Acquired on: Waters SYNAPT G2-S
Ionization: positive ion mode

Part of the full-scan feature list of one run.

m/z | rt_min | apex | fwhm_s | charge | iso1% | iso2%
134.935 | 0.67 | 1.6e2 | 16 | - | - | -
284.234 | 0.67 | 1.3e2 | 9 | - | - | -
233.909 | 0.67 | 1.1e2 | 10 | - | - | -
112.959 | 0.67 | 9.7e1 | 11 | - | - | -
194.111 | 0.70 | 2.2e2 | 12 | - | - | -
111.084 | 0.70 | 1.1e2 | 32 | - | - | -
199.176 | 0.70 | 1.7e2 | 16 | - | - | -
184.880 | 0.70 | 1.5e2 | 25 | - | - | -
309.852 | 0.70 | 8.3e1 | 16 | - | - | -
130.960 | 0.72 | 1.8e2 | 14 | - | - | -
100.924 | 0.72 | 1.7e2 | 13 | - | - | -
56.935 | 0.72 | 1.2e2 | 11 | - | - | -
150.908 | 0.72 | 1.2e2 | 26 | - | - | -
101.943 | 0.72 | 1.1e2 | 11 | - | - | -
168.007 | 0.72 | 1.1e2 | 8 | - | - | -
413.271 | 0.74 | 3.2e2 | 23 | - | - | -
241.880 | 0.74 | 2.3e2 | 8 | - | - | -
229.137 | 0.74 | 2.1e2 | 11 | - | - | -
192.946 | 0.74 | 1.9e2 | 13 | - | - | -
138.958 | 0.74 | 1.4e2 | 6 | - | - | -
207.981 | 0.74 | 1.1e2 | 18 | - | - | -
91.047 | 0.74 | 7.1e1 | 8 | - | - | -
268.907 | 0.76 | 2.5e2 | 7 | - | - | -
130.000 | 0.76 | 1.6e2 | 22 | - | - | -
177.121 | 0.76 | 1.6e2 | 39 | - | - | -
174.144 | 0.76 | 1.5e2 | 13 | - | - | -
118.080 | 0.79 | 1.5e2 | 27 | - | - | -
209.976 | 0.79 | 1.3e2 | 27 | - | - | -
120.004 | 0.80 | 2.1e2 | 21 | - | - | -
204.111 | 0.80 | 1.6e2 | 20 | - | - | -
197.123 | 0.80 | 1.4e2 | 11 | - | - | -
142.955 | 0.80 | 1.3e2 | 5 | - | - | -
194.000 | 0.80 | 1.1e2 | 9 | - | - | -
170.089 | 0.80 | 9.1e1 | 10 | - | - | -
194.937 | 0.80 | 8.1e1 | 14 | - | - | -
192.154 | 0.82 | 4.3e2 | 14 | - | - | -
209.924 | 0.82 | 4.0e2 | 24 | - | - | -
124.950 | 0.82 | 2.2e2 | 7 | - | - | -
214.136 | 0.82 | 1.2e2 | 42 | - | - | -
95.965 | 0.84 | 2.9e2 | 6 | - | - | -
217.854 | 0.84 | 1.6e2 | 20 | - | - | -
143.953 | 0.84 | 1.6e2 | 16 | - | - | -
179.910 | 0.84 | 1.4e2 | 25 | - | - | -
222.956 | 0.84 | 1.3e2 | 15 | - | - | -
195.905 | 0.89 | 3.5e2 | 9 | - | - | -
136.914 | 0.89 | 1.6e2 | 34 | - | - | -
191.912 | 0.89 | 1.4e2 | 9 | - | - | -
284.292 | 0.89 | 1.3e2 | 22 | - | - | -
168.947 | 0.89 | 1.3e2 | 18 | - | - | -
284.231 | 0.89 | 1.1e2 | 8 | - | - | -
214.912 | 0.89 | 3.4e2 | 6 | - | - | -
317.049 | 0.89 | 1.4e2 | 9 | - | - | -
154.970 | 0.89 | 1.3e2 | 9 | - | - | -
182.185 | 0.89 | 1.1e2 | 14 | - | - | -
219.053 | 0.90 | 1.1e2 | 11 | - | - | -
112.961 | 0.92 | 1.4e2 | 43 | - | - | -
140.988 | 0.92 | 1.4e2 | 11 | - | - | -
273.880 | 0.92 | 9.7e1 | 8 | - | - | -
134.935 | 0.94 | 2.8e2 | 6 | - | - | -
98.963 | 0.94 | 2.7e2 | 36 | - | - | -
99.961 | 0.94 | 2.6e2 | 17 | - | - | -
109.962 | 0.94 | 1.9e2 | 13 | - | - | -
275.883 | 0.94 | 1.2e2 | 12 | - | - | -
126.964 | 0.96 | 3.9e2 | 24 | - | - | -
246.856 | 0.96 | 2.4e2 | 6 | - | - | -
136.924 | 0.96 | 2.0e2 | 13 | - | - | -
184.988 | 0.96 | 2.0e2 | 9 | - | - | -
241.876 | 0.96 | 1.1e2 | 12 | - | - | -
170.090 | 0.97 | 2.4e2 | 11 | - | - | -
116.969 | 0.97 | 2.4e2 | 8 | - | - | -
295.837 | 0.97 | 1.7e2 | 11 | - | - | -
229.136 | 0.97 | 1.3e2 | 11 | - | - | -
187.119 | 0.99 | 1.3e2 | 5 | - | - | -
135.982 | 0.99 | 1.1e2 | 8 | - | - | -
105.026 | 0.99 | 9.5e1 | 11 | - | - | -
108.954 | 0.99 | 7.3e1 | 10 | - | - | -
94.958 | 1.00 | 2.5e2 | 11 | - | - | -
130.960 | 1.00 | 2.3e2 | 17 | - | - | -
183.107 | 1.02 | 3.3e2 | 5 | - | - | -
131.944 | 1.02 | 2.4e2 | 15 | - | - | -
179.911 | 1.02 | 2.4e2 | 9 | - | - | -
219.895 | 1.02 | 1.2e2 | 12 | - | - | -
86.946 | 1.02 | 1.2e2 | 21 | - | - | -
100.949 | 1.04 | 3.3e2 | 17 | - | - | -
111.960 | 1.04 | 2.9e2 | 11 | - | - | -
284.237 | 1.04 | 2.0e2 | 8 | - | - | -
96.964 | 1.04 | 1.6e2 | 10 | - | - | -
158.968 | 1.04 | 1.1e2 | 17 | - | - | -
161.006 | 1.05 | 3.6e2 | 7 | - | - | -
99.961 | 1.05 | 2.9e2 | 4 | - | - | -
68.974 | 1.05 | 2.7e2 | 6 | - | - | -
111.999 | 1.05 | 2.0e2 | 7 | - | - | -
149.946 | 1.05 | 2.0e2 | 8 | - | - | -
201.881 | 1.05 | 1.9e2 | 11 | - | - | -
247.887 | 1.05 | 1.7e2 | 9 | - | - | -
167.910 | 1.05 | 1.7e2 | 11 | - | - | -
429.244 | 1.05 | 1.5e2 | 32 | - | - | -
312.326 | 1.05 | 1.3e2 | 15 | - | - | -
139.090 | 1.05 | 1.1e2 | 10 | - | - | -
157.997 | 1.05 | 9.1e1 | 14 | - | - | -
